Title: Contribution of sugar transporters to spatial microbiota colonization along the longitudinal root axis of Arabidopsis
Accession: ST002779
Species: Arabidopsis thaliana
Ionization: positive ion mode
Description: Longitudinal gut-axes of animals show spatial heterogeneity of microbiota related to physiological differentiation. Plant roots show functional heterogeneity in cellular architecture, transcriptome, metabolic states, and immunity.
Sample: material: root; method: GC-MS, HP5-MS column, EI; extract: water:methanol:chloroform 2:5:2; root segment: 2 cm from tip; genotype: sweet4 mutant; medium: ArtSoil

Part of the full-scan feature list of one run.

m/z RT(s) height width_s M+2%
371.3 1160 6.7e3 2 12
417.2 1165 2.3e3 2 28
361.1 1167 1.8e3 2 21
295.0 1171 2.1e3 2 -
157.0 1171 1.7e3 2 -
246.1 1171 8.8e3 1 13
232.1 1171 6.8e3 2 12
221.1 1171 4.4e3 2 -
355.1 1171 2.8e3 2 29
273.1 1171 2.4e3 2 -
260.1 1171 2.3e3 1 -
70.0 1171 1.9e3 3 -
156.0 1171 1.8e3 3 -
258.1 1171 1.7e3 2 -
116.0 1171 1.7e3 3 -
346.1 1171 1.6e3 2 -
218.1 1171 9.7e3 2 -
345.2 1171 4.0e3 2 -
128.0 1171 3.3e3 2 -
373.2 1171 2.6e3 2 -
142.0 1171 2.2e3 2 -
68.0 1171 1.9e3 2 -
245.1 1171 1.6e3 1 -
100.0 1171 1.9e3 3 -
179.0 1171 1.5e3 6 -
316.0 1172 1.6e3 2 -
117.0 1173 6.6e3 4 -
274.1 1173 1.7e3 2 -
219.1 1173 5.4e3 2 -
535.2 1173 1.9e3 2 25
132.0 1175 2.7e3 2 -
397.3 1175 2.3e3 2 -
145.0 1175 2.0e3 2 -
217.1 1176 5.8e3 3 -
361.1 1176 3.4e3 2 -
204.1 1176 3.7e3 6 -
204.1 1180 6.6e3 2 -
130.0 1186 1.9e3 7 -
201.0 1186 2.0e3 2 -
129.0 1186 8.3e3 5 -
181.0 1197 4.8e3 2 -
111.0 1197 3.4e3 2 -
114.0 1197 2.1e3 2 -
247.1 1198 1.6e4 2 22
69.0 1198 1.5e4 3 -
233.1 1198 1.4e4 2 22
306.1 1198 1.4e4 2 -
241.1 1198 1.3e4 2 -
232.1 1198 1.3e4 2 -
293.1 1198 1.2e4 2 -
183.0 1198 1.1e4 2 29
101.0 1198 1.1e4 2 -
145.0 1198 1.1e4 2 -
227.1 1198 1.0e4 2 -
177.0 1198 9.4e3 2 21
142.0 1198 9.3e3 2 -
317.1 1198 9.1e3 2 -
163.0 1198 9.1e3 2 -
307.1 1198 8.8e3 2 12
199.1 1198 8.7e3 2 -
81.0 1198 8.6e3 2 -
113.0 1198 8.4e3 2 -
109.0 1198 8.2e3 2 -
175.0 1198 7.9e3 2 -
115.0 1198 7.2e3 2 -
255.1 1198 7.2e3 2 -
141.0 1198 7.2e3 2 -
102.1 1198 7.0e3 2 -
303.1 1198 7.0e3 2 -
201.1 1198 6.6e3 2 -
156.0 1198 6.5e3 2 -
116.0 1198 6.2e3 2 -
504.1 1198 6.2e3 2 -
242.1 1198 5.5e3 2 -
318.1 1198 5.3e3 2 -
153.0 1198 5.0e3 2 -
85.0 1198 4.6e3 3 -
139.0 1198 4.6e3 2 -
151.0 1198 4.3e3 2 -
87.0 1198 4.3e3 2 -
202.0 1198 4.3e3 2 -
463.2 1198 4.2e3 2 -
335.1 1198 3.8e3 2 23
277.1 1198 3.7e3 2 -
99.0 1198 3.6e3 2 -
256.0 1198 3.5e3 2 -
167.0 1198 3.4e3 2 -
467.2 1198 2.7e3 2 -
154.0 1198 2.6e3 2 -
278.1 1198 2.3e3 2 -
290.1 1198 2.1e3 2 -
367.1 1198 2.0e3 1 -
378.1 1198 1.9e3 2 -
393.1 1198 1.8e3 2 -
285.0 1198 1.6e3 2 -
347.1 1198 1.5e4 2 30
435.2 1198 1.2e4 2 -
267.0 1198 1.1e4 2 26
265.0 1198 9.0e3 2 -
401.0 1198 8.5e3 2 -
173.0 1198 8.3e3 2 -
292.1 1198 8.2e3 2 -
89.0 1198 7.8e3 2 -
436.2 1198 6.9e3 2 -
279.0 1198 6.0e3 2 -
289.1 1198 5.6e3 2 -
359.1 1198 4.7e3 2 -
161.0 1198 4.6e3 2 -
187.0 1198 4.6e3 2 -
304.1 1198 4.5e3 2 -
464.2 1198 4.3e3 2 -
275.1 1198 4.0e3 2 -
263.1 1198 3.7e3 2 -
228.1 1198 3.7e3 2 -
83.0 1198 3.3e3 2 -
374.1 1198 3.3e3 2 -
377.2 1198 3.1e3 2 -
417.0 1198 2.8e3 2 26
403.0 1198 2.8e3 2 -
67.0 1198 2.7e3 3 -
460.9 1198 2.6e3 2 -
88.0 1198 2.3e3 2 -
280.1 1198 2.3e3 2 -
176.0 1198 2.2e3 2 -
481.2 1198 2.2e3 2 26
405.1 1198 2.1e3 3 -
61.0 1198 2.1e3 4 -
164.0 1198 2.0e3 2 -
195.0 1198 1.9e3 3 -
140.0 1198 1.9e3 2 -
310.2 1198 1.9e3 2 -
325.9 1198 1.7e3 2 -
379.1 1198 1.7e3 2 -
503.1 1198 1.5e4 2 -
369.1 1198 1.1e4 2 26
415.0 1198 8.6e3 2 -
327.0 1198 7.4e3 2 -
325.0 1198 5.0e3 2 -
399.0 1198 3.8e3 2 -
339.0 1198 3.4e3 2 -
373.1 1198 3.2e3 2 -
475.0 1198 2.8e3 2 -
489.1 1198 2.7e3 2 -
535.0 1198 2.2e3 2 30
250.9 1198 1.8e3 2 -
458.9 1198 1.8e3 2 -
182.0 1198 1.8e3 2 -
400.0 1198 1.8e3 2 -
165.0 1198 1.6e3 8 -
125.0 1198 1.6e3 2 -
90.0 1198 1.5e3 2 -
162.0 1198 1.5e3 2 -
505.1 1198 5.9e3 2 21
413.0 1198 1.9e3 2 -
577.1 1198 1.8e3 2 -
197.0 1199 7.1e3 2 -
270.0 1199 3.1e3 1 -
70.0 1201 2.5e3 2 -
213.1 1201 3.5e3 2 -
159.0 1201 2.4e3 2 -
84.0 1201 2.2e3 3 -
139.0 1201 2.0e3 2 -
202.1 1201 1.6e3 2 -
239.2 1201 1.5e4 2 -
201.1 1201 6.2e3 2 -
313.2 1201 4.7e3 2 -
329.2 1201 4.2e3 2 -
111.1 1201 3.4e3 2 -
83.0 1201 3.4e3 2 -
95.0 1201 2.7e3 2 -
98.1 1201 2.5e3 2 -
112.1 1201 1.9e3 1 -
82.0 1201 1.7e3 2 -
417.2 1201 4.7e3 2 22
70.1 1206 2.9e3 2 -
109.0 1206 2.6e3 2 -
215.1 1206 2.3e3 2 -
201.2 1206 9.2e3 2 20
329.2 1206 6.2e3 2 -
97.0 1206 4.9e3 2 -
132.0 1206 4.5e3 2 -
85.0 1206 4.2e3 3 -
145.0 1206 3.8e3 2 -
247.1 1206 3.7e3 2 -
98.0 1206 3.7e3 2 -
159.0 1206 3.4e3 2 -
231.1 1206 2.9e3 2 -
139.1 1206 2.9e3 2 -
246.1 1206 2.8e3 2 -
91.0 1206 2.7e3 3 -
229.1 1206 2.5e3 2 -
171.0 1206 2.4e3 2 -
84.0 1206 2.4e3 3 -
82.0 1206 2.3e3 2 -
172.0 1206 2.3e3 2 -
228.1 1206 2.0e3 2 -
469.3 1206 2.0e3 2 -
170.0 1206 1.6e3 2 -
129.0 1206 8.3e3 3 -
313.2 1206 7.5e3 2 -
213.1 1206 3.9e3 2 -
95.0 1206 3.8e3 2 -
143.0 1206 3.5e3 2 -
113.1 1206 3.3e3 2 -
157.0 1206 3.1e3 2 -
99.0 1206 2.4e3 3 -
243.0 1206 2.0e3 2 -
83.1 1206 4.8e3 2 -
169.1 1206 3.8e3 2 -
112.1 1206 3.0e3 2 -
173.1 1206 2.9e3 2 -
81.0 1206 2.3e3 3 -
297.2 1206 2.3e3 2 -
271.0 1206 2.0e3 2 -
123.1 1206 1.8e3 2 -
117.0 1207 7.6e3 3 -
111.1 1207 6.1e3 2 -
71.1 1207 5.7e3 3 -
185.1 1207 4.9e3 2 16
218.1 1207 4.4e3 3 -
156.0 1207 3.6e3 2 -
362.1 1207 2.7e3 2 -
386.2 1207 1.9e3 1 19
367.3 1207 1.9e3 2 19
421.1 1207 3.2e3 2 18
72.0 1207 2.1e3 3 -
319.1 1207 1.6e3 2 -
197.0 1209 1.8e3 2 -
361.1 1215 2.2e3 5 -
221.0 1220 4.1e3 2 -
295.0 1220 2.0e3 2 -
399.3 1227 2.6e3 2 21
242.0 1231 2.0e3 2 -
314.0 1231 1.6e3 2 -
112.1 1234 1.0e4 2 -
84.1 1234 4.6e3 2 -
98.1 1234 4.1e3 1 -
139.1 1234 2.9e3 2 -
70.1 1235 9.6e3 2 -
71.1 1235 9.1e3 2 -
113.1 1235 5.3e3 2 -
83.1 1235 5.2e3 2 -
97.0 1235 3.4e3 3 -
143.1 1235 3.3e3 2 -
203.1 1235 3.3e3 2 -
297.2 1235 2.8e3 1 -
158.0 1235 2.3e3 2 -
166.0 1235 2.3e3 2 -
125.0 1235 2.2e3 2 -
82.0 1235 1.9e3 2 -
111.0 1235 1.8e3 2 -
121.0 1235 1.8e3 2 -
361.2 1235 1.2e4 2 16
243.1 1235 2.1e3 2 -
169.0 1235 2.0e3 2 -
161.0 1235 1.8e3 2 -
271.0 1235 2.2e3 2 -
116.0 1235 1.9e3 2 -
236.0 1240 1.8e3 2 -
219.0 1240 2.9e3 2 -
157.0 1240 1.9e3 2 -
143.0 1240 1.7e3 2 -
217.1 1240 1.6e4 2 -
205.1 1240 7.3e3 2 -
129.0 1240 4.7e3 2 -
218.1 1240 4.2e3 2 -
169.0 1240 3.6e3 2 -
206.1 1240 3.4e3 2 -
243.1 1240 2.6e3 2 -
319.1 1240 2.3e3 2 -
189.0 1240 2.2e3 2 -
333.1 1240 2.1e3 2 -
245.0 1240 2.0e3 2 -
305.1 1240 1.8e3 2 -
271.1 1240 3.8e3 2 18
160.0 1240 1.9e3 2 -
451.2 1240 1.5e3 2 -
494.2 1240 2.5e3 2 -
204.1 1243 8.3e3 2 -
361.1 1243 6.5e3 2 24
117.0 1243 5.4e3 3 -
132.0 1243 3.0e3 3 -
425.4 1243 2.3e3 1 -
145.0 1244 2.6e3 3 -
205.0 1244 4.9e3 3 -
402.0 1244 2.9e3 2 -
403.0 1244 2.1e3 2 -
280.0 1244 1.8e3 2 -
359.0 1244 1.8e3 2 -
413.0 1244 1.6e3 2 -
325.9 1244 1.5e3 2 -
341.0 1244 1.5e4 2 27
267.0 1244 9.5e3 2 -
369.1 1244 9.4e3 2 24
505.1 1244 7.4e3 2 15
327.0 1244 6.9e3 2 -
401.0 1244 6.3e3 2 -
265.0 1244 5.4e3 2 -
325.0 1244 4.2e3 2 -
279.0 1244 3.8e3 2 -
339.0 1244 2.7e3 2 -
399.0 1244 2.7e3 2 -
475.0 1244 2.3e3 2 -
417.0 1244 2.1e3 2 16
461.0 1244 1.9e3 2 -
489.1 1244 1.8e3 2 -
415.0 1245 6.9e3 2 -
206.0 1245 1.7e3 2 -
204.1 1251 7.3e3 2 -
361.1 1251 5.3e3 2 21
315.1 1256 2.9e3 2 -
169.0 1256 4.0e3 2 -
299.0 1256 1.6e3 2 -
217.1 1256 7.7e3 2 -
196.0 1256 2.8e3 2 -
243.0 1256 2.3e3 2 27
361.2 1256 8.6e3 2 15
271.0 1256 2.2e3 2 19
267.9 1256 1.6e3 4 -
361.1 1260 1.9e3 2 -
97.1 1261 2.0e3 1 -
204.1 1263 1.2e4 2 -
205.1 1263 3.2e3 2 -
169.0 1263 2.7e3 2 -
315.0 1263 2.5e3 2 -
197.0 1263 1.6e3 3 -
299.0 1263 2.4e3 2 -
295.1 1266 1.8e3 2 -
221.0 1266 3.8e3 2 -
84.0 1267 2.4e3 2 -
95.0 1267 3.7e3 2 -
170.0 1267 1.5e3 2 -
201.1 1267 8.8e3 2 15
341.2 1267 7.9e3 2 -
129.0 1267 6.0e3 2 -
117.0 1267 5.6e3 2 -
111.1 1267 5.5e3 2 -
247.1 1267 5.4e3 2 -
357.3 1267 5.3e3 2 -
83.1 1267 5.1e3 2 -
98.0 1267 3.8e3 2 -
143.0 1267 3.2e3 2 -
70.0 1267 3.2e3 2 -
139.1 1267 2.8e3 2 -
109.0 1267 2.7e3 2 -
229.1 1267 2.5e3 2 -
215.1 1267 2.3e3 2 -
172.0 1267 2.0e3 1 -
173.0 1267 1.9e3 2 -
97.0 1267 6.4e3 2 -
213.1 1267 4.9e3 2 -
145.0 1267 4.4e3 2 -
159.0 1267 3.8e3 2 -
132.0 1267 3.2e3 2 -
112.1 1267 3.0e3 2 -
82.0 1267 2.8e3 2 -
156.0 1267 2.5e3 2 -
113.1 1267 2.5e3 2 -
157.0 1267 2.4e3 2 -
246.1 1267 2.3e3 1 -
325.2 1267 2.1e3 1 -
123.1 1267 1.9e3 2 -
228.1 1267 1.6e3 1 -
231.0 1267 1.6e3 2 -
497.4 1267 1.6e3 2 -
395.3 1267 1.6e3 1 -
266.1 1267 1.6e3 3 -
204.0 1269 4.3e3 2 -
143.0 1271 4.3e3 3 -
172.0 1271 3.2e3 2 -
146.0 1271 2.0e3 2 -
257.1 1271 1.5e3 2 -
201.1 1272 1.3e4 3 9
117.0 1272 8.2e3 3 -
97.1 1272 7.6e3 3 -
129.0 1272 7.3e3 3 -
83.1 1272 7.2e3 3 -
213.1 1272 6.9e3 1 -
145.0 1272 6.0e3 2 -
98.0 1272 5.5e3 3 -
159.0 1272 5.3e3 2 -
95.1 1272 4.8e3 3 -
132.0 1272 4.8e3 3 -
70.1 1272 4.3e3 2 -
112.1 1272 4.1e3 3 -
231.1 1272 3.8e3 1 -
84.0 1272 3.6e3 3 -
229.1 1272 3.6e3 3 -
99.1 1272 3.5e3 3 -
91.0 1272 3.5e3 3 -
81.0 1272 3.3e3 4 -
228.1 1272 3.2e3 1 -
82.0 1272 3.1e3 3 -
154.0 1272 2.7e3 3 -
130.0 1272 1.8e3 4 -
116.0 1272 1.7e3 3 -
140.0 1272 1.6e3 3 -
100.9 1272 1.6e3 10 -
341.2 1272 1.1e4 3 -
111.1 1272 9.1e3 3 -
